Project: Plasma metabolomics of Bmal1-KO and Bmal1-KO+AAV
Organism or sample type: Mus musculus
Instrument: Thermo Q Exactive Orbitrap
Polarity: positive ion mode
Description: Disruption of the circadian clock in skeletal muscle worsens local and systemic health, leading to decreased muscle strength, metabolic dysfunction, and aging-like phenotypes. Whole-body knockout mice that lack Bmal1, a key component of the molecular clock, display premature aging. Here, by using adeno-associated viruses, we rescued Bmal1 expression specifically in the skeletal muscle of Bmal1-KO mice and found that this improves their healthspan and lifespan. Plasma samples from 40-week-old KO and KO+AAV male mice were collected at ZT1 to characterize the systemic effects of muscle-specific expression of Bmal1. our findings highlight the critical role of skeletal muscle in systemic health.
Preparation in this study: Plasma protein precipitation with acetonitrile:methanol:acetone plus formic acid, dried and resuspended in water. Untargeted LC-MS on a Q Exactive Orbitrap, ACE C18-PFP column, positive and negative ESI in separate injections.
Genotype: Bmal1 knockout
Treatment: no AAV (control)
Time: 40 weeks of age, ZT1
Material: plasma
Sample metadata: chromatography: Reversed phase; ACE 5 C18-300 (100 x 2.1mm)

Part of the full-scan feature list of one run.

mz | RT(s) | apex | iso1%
132.531 | 1019 | 2.6e5 | -
119.089 | 1019 | 1.8e5 | -
849.539 | 1019 | 9.1e4 | 34
766.573 | 1019 | 2.2e5 | -
689.557 | 1019 | 1.0e5 | 42
111.522 | 1020 | 2.2e5 | -
769.555 | 1020 | 9.5e4 | 42
123.092 | 1020 | 1.3e5 | -
90.507 | 1020 | 1.6e5 | -
209.153 | 1020 | 1.3e5 | -
88.076 | 1020 | 1.0e5 | -
87.056 | 1020 | 8.7e4 | -
122.071 | 1021 | 4.8e5 | -
95.061 | 1021 | 4.1e5 | -
149.094 | 1021 | 3.8e5 | -
181.108 | 1021 | 2.9e5 | -
154.097 | 1021 | 2.5e5 | -
138.102 | 1021 | 2.2e5 | -
96.068 | 1021 | 1.4e5 | -
162.090 | 1021 | 1.1e5 | -
109.064 | 1021 | 1.1e5 | -
141.065 | 1021 | 2.3e5 | -
127.050 | 1021 | 2.3e5 | -
97.076 | 1021 | 1.8e5 | -
74.048 | 1021 | 1.4e5 | -
157.085 | 1021 | 1.3e5 | -
74.061 | 1021 | 1.2e5 | -
97.040 | 1021 | 1.1e5 | -
118.050 | 1021 | 1.0e5 | -
165.076 | 1021 | 3.2e5 | -
204.138 | 1021 | 1.4e5 | -
152.081 | 1021 | 9.7e4 | -
149.082 | 1021 | 8.7e5 | 9
202.108 | 1021 | 7.1e5 | 10
138.066 | 1021 | 6.7e5 | -
112.063 | 1021 | 6.0e5 | -
115.050 | 1021 | 5.8e5 | -
120.056 | 1021 | 5.6e5 | -
167.092 | 1021 | 4.6e5 | -
137.082 | 1021 | 2.8e5 | -
176.105 | 1021 | 2.2e5 | -
166.097 | 1021 | 1.6e5 | -
110.071 | 1021 | 1.2e5 | -
154.060 | 1022 | 2.8e5 | -
220.118 | 1022 | 2.1e5 | -
136.087 | 1022 | 8.5e5 | -
125.071 | 1022 | 5.7e5 | -
137.094 | 1022 | 4.7e5 | -
126.066 | 1022 | 6.4e5 | -
161.082 | 1022 | 5.9e5 | -
107.060 | 1022 | 3.7e5 | -
98.048 | 1022 | 3.5e5 | -
169.084 | 1023 | 1.9e5 | -
83.056 | 1023 | 6.2e5 | -
84.056 | 1028 | 1.5e5 | -
85.084 | 1035 | 9.9e4 | -
87.081 | 1041 | 1.1e5 | -
75.045 | 1050 | 9.8e4 | -
